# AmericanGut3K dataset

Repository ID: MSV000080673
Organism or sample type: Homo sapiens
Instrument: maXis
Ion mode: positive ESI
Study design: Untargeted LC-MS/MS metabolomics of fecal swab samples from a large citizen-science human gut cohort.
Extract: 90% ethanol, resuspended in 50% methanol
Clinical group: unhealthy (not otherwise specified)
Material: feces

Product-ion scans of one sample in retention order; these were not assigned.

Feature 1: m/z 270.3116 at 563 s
Product m/z	270.313	201.139	207.169	99.116	153.068	179.180	152.991	231.114	189.105
Abund	100	6	5	4	4	3	3	3	3

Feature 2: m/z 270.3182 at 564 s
Product m/z	270.316	121.098	147.090	254.251	85.099	111.081	203.997	230.136	253.101	123.961	188.089	231.149	179.182
Abund	100	7	5	4	3	3	3	3	3	2	2	2	2

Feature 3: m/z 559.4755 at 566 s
Product m/z	559.471	124.089	101.073	557.531	171.140	225.124	125.072	556.519	544.488	556.430	557.372	264.244	446.765	357.180	126.069	195.168	87.044	373.100
Abund	100	24	19	18	16	13	12	12	11	11	11	11	11	10	10	10	10	10

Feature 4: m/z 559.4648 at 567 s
Product m/z	559.468	557.436	264.267	88.047	556.508	556.360	201.190	153.129	524.395	144.078	123.118	390.151	419.235	516.320	263.280	105.069	236.223	157.117
Abund	100	37	35	29	27	24	23	22	22	21	21	21	21	21	20	19	19	19

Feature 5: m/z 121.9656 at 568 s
Product m/z	121.964	122.097
Abund	100	16

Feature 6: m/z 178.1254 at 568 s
Product m/z	178.123	150.944	161.075	112.065	120.052	149.119	155.979	91.050	160.106
Abund	100	13	12	11	9	8	7	6	5

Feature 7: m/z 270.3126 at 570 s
Product m/z	270.316	85.099	87.036	231.135	254.245	238.024	252.025	148.076	88.076	185.083	136.039	123.090	184.896
Abund	100	15	7	7	6	5	4	4	3	3	3	3	3

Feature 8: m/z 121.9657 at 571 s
Product m/z	121.966	103.052
Abund	100	6

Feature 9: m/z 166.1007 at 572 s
Product m/z	166.097	124.086	148.091	125.074	150.063	123.078
Abund	100	98	7	6	5	5

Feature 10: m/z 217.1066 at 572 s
Product m/z	217.105	148.087	162.088	82.944	147.102
Abund	100	10	9	9	5

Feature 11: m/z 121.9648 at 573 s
Product m/z	121.967	94.064	105.067
Abund	100	9	7

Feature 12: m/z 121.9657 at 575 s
Product m/z	121.965	82.063	91.883
Abund	100	9	5

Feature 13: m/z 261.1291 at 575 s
Product m/z	261.131	90.975	162.061	104.099	123.046	259.173	163.050	164.104
Abund	100	10	7	7	6	5	5	5

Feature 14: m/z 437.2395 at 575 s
Product m/z	98.984	437.235	134.107	317.239	435.184	80.948	267.149	242.282	393.326	421.196	402.159	147.083	254.286	435.372	147.009	297.178	315.285	239.153
Abund	100	57	9	9	8	6	6	6	5	5	5	5	5	5	5	5	5	4

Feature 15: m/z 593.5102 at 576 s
Product m/z	576.570	236.237	593.512	264.271	577.580	237.236	310.310	254.248	558.560	238.242	591.368	590.527	224.235	293.210	108.084	282.285	309.721	451.275
Abund	100	87	67	25	23	14	13	11	10	9	8	6	6	6	5	5	5	5

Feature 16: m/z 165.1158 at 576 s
Product m/z	124.087	165.112	148.086	147.089	136.087	84.040	131.960	125.071	139.083
Abund	100	58	18	13	9	7	6	5	5

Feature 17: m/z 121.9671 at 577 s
Product m/z	121.967	81.044
Abund	100	7

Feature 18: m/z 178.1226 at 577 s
Product m/z	178.121	164.096	145.066	124.087	132.998
Abund	100	7	6	6	5

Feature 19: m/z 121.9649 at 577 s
Product m/z	121.966	97.074	98.947
Abund	100	5	3

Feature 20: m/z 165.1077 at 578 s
Product m/z	124.087	148.083	83.059	126.128	123.067	147.095	125.068	124.053
Abund	100	29	18	8	8	8	6	5

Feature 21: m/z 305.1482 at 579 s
Product m/z	212.238	303.144	303.309	281.037	244.170	262.840	266.142
Abund	100	98	98	68	60	52	50

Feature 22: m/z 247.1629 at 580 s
Product m/z	124.087	125.087	165.118	80.948	189.107	125.065	206.140
Abund	100	13	10	9	7	7	5

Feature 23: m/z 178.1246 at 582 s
Product m/z	178.122	119.051	91.053	160.084	137.112	133.083	136.083	146.073	152.109
Abund	100	16	6	5	5	4	4	4	4

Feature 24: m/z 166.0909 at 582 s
Product m/z	124.086	148.084	125.084	124.062	84.042	81.043	136.050	108.007	149.081	150.071
Abund	100	13	9	5	5	5	5	4	4	4

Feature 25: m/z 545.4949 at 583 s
Product m/z	545.493	543.389	270.247	343.301	211.045	503.276	176.124	524.430	443.244	415.326	543.149	135.118	353.881	541.434	542.627	168.043	329.070	361.263
Abund	100	9	8	7	7	7	7	6	6	5	5	5	5	5	5	5	5	5

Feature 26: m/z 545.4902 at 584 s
Product m/z	545.489	479.322	543.379	481.265	543.452	211.047	158.955	245.222	119.084	216.923	247.242	498.515	371.976	267.003	347.269	185.883	542.520	542.268
Abund	100	11	10	6	6	5	4	4	4	3	3	3	3	3	3	3	3	3

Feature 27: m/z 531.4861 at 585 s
Product m/z	531.490	90.977	226.949	529.400	107.969	182.159	528.400	529.450	175.155	529.331	465.008	191.901	230.986	529.490	123.115	311.296	249.980	460.938
Abund	100	15	15	13	10	10	8	8	8	7	7	7	6	6	6	6	6	6

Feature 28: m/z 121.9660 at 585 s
Product m/z	121.966	122.097	121.080	121.054
Abund	100	29	8	5

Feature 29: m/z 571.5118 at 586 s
Product m/z	569.316	571.510	569.487	569.516	550.532	282.291	569.613	342.786	163.034	233.003	215.125	569.380	177.108	568.561	115.090	152.044	568.400	504.505
Abund	100	42	16	14	9	9	8	8	7	7	7	7	7	7	6	6	6	6

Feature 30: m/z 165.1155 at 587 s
Product m/z	124.087	165.113	148.087	123.089	125.087	84.041	147.091	149.091
Abund	100	78	22	11	10	10	8	4

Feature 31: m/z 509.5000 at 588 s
Product m/z	509.504	282.279	254.252	507.535	507.286	283.292	507.319	265.259	271.274	253.273	171.136	226.215	507.357	507.391	281.299	273.288	199.183	200.096
Abund	100	78	38	31	26	20	20	20	17	17	16	15	14	14	11	11	11	11

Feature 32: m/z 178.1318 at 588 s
Product m/z	119.051	149.109	97.074	132.082	135.092
Abund	100	22	20	18	17

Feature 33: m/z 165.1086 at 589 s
Product m/z	124.086	165.112	148.088	107.056	124.118	83.056	109.076
Abund	100	66	18	11	6	5	5

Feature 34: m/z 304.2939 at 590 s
Product m/z	168.042	158.966	192.030	289.087	113.061	245.199	257.999	190.019	302.306	173.116	236.982	263.121	285.255	212.235
Abund	100	88	85	85	82	79	76	74	68	62	59	59	59	50

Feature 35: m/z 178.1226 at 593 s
Product m/z	178.125	119.048	91.054	120.053	135.094
Abund	100	26	11	6	6

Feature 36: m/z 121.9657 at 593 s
Product m/z	121.966	80.939
Abund	100	6

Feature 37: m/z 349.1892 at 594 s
Product m/z	347.180	293.126	205.081	307.167	347.265	172.115	211.021	304.905	164.079	89.061	193.052	258.145
Abund	100	65	50	48	43	41	39	39	37	35	35	33

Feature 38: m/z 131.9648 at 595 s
Product m/z	121.965	86.098	131.962	117.047	123.972	86.037
Abund	100	15	15	9	6	6

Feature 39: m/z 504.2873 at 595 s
Product m/z	504.286	332.182	501.364	118.121	457.277	140.068	207.120	458.272	384.970	501.300	502.401	388.847	436.817	282.288	303.120	90.976	165.088	309.130
Abund	100	29	29	28	26	25	25	25	23	23	23	22	22	21	21	20	20	20

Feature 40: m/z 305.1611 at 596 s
Product m/z	305.159	258.005	212.236	152.003	140.971	190.018	303.320	82.023	109.102	262.097	185.056	113.058	147.015	210.096	80.950	231.211
Abund	100	15	15	10	9	9	8	8	7	6	6	5	5	4	4	4

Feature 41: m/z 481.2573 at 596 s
Product m/z	481.264	479.324	479.243	83.010	282.273	342.975	412.982	320.277	226.948	465.217	89.062	268.934	478.263	478.439	412.303	245.157	407.355	478.396
Abund	100	24	19	8	8	8	8	7	7	6	6	6	6	6	5	5	5	5

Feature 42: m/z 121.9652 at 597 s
Product m/z	121.966	103.954	83.059	80.939	88.111	105.071
Abund	100	4	3	2	2	2

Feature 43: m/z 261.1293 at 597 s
Product m/z	261.132	90.977	193.004	247.155	109.065	202.160	114.090
Abund	100	12	7	5	5	4	4

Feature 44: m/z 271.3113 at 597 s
Product m/z	230.139	85.102	135.006	154.163	224.081	152.012	254.253	172.092	108.081	213.088	189.112	191.129
Abund	100	83	58	46	44	41	39	38	32	31	30	30

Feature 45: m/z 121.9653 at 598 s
Product m/z	121.965	83.063	92.049	82.064	96.080	103.956	98.951	93.989
Abund	100	3	3	3	2	2	2	2

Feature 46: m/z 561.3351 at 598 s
Product m/z	559.379	561.332	559.512	282.278	310.309	515.337	158.966	163.150	305.149	227.202	559.312	330.153	139.088	559.132	134.090	371.369	523.010	516.318
Abund	100	88	47	19	15	13	12	9	8	8	7	7	7	7	7	7	7	7

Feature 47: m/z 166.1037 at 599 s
Product m/z	124.087	84.045	148.085
Abund	100	6	5

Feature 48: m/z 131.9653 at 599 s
Product m/z	121.965	131.962	86.095	98.949
Abund	100	22	15	5

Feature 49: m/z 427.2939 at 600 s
Product m/z	427.300	90.978	190.020	165.093	358.952	425.318	424.274	425.153	168.039	425.439	87.041	216.119	258.885	309.127	342.210	125.829	190.973	383.993
Abund	100	17	11	8	7	6	5	5	5	5	5	5	5	4	4	4	4	4

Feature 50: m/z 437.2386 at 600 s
Product m/z	98.985	84.081	421.327	145.085	319.199	192.032	152.004	225.053	227.201	199.113	279.070	435.166	233.025	311.120	379.215	147.016	163.000	294.974
Abund	100	20	18	16	14	13	13	13	13	12	12	12	11	11	11	10	10	10

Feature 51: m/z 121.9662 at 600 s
Product m/z	121.966	94.064	95.062	97.048	90.937
Abund	100	2	2	2	1

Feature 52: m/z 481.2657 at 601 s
Product m/z	481.266	479.318	226.197	93.071	373.126	168.039	478.451	200.099	264.274	265.154	157.092	176.033	179.069	196.142	282.241	479.251	163.145	437.269
Abund	100	40	11	10	8	8	8	7	7	7	6	6	5	5	5	5	5	5

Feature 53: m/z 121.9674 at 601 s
Product m/z	121.966	103.955
Abund	100	5

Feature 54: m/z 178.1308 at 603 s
Product m/z	91.056	119.045	114.893
Abund	100	40	17

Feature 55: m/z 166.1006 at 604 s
Product m/z	166.098	124.088	83.061	125.086	149.080	148.092	84.045	82.023	136.096
Abund	100	50	8	5	5	4	4	2	2

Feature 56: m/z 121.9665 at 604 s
Product m/z	121.965	122.096	122.063	121.062	121.086
Abund	100	13	4	4	3

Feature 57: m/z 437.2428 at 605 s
Product m/z	437.238	98.984	421.345	435.275	265.952	87.044	230.983	99.120	434.348	179.930	300.966	187.074	242.914	368.985	133.077	299.354	371.158	121.100
Abund	100	39	8	8	6	5	5	5	5	4	4	4	4	4	4	4	4	4

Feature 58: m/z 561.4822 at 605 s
Product m/z	561.484	559.382	559.516	310.304	90.976	558.498	411.278	381.075	558.317	163.001	235.961	292.851	282.286	276.943	485.810	526.923	133.086	242.842
Abund	100	80	43	19	16	13	10	9	9	7	7	7	7	6	6	6	6	6

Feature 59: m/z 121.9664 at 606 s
Product m/z	121.966	105.956	95.050
Abund	100	2	2

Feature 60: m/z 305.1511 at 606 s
Product m/z	212.230	190.018	91.053	170.033	90.977	191.017	104.002	291.047	138.902	303.175	303.141	303.322	172.991
Abund	100	76	62	45	38	37	34	33	24	24	18	18	17
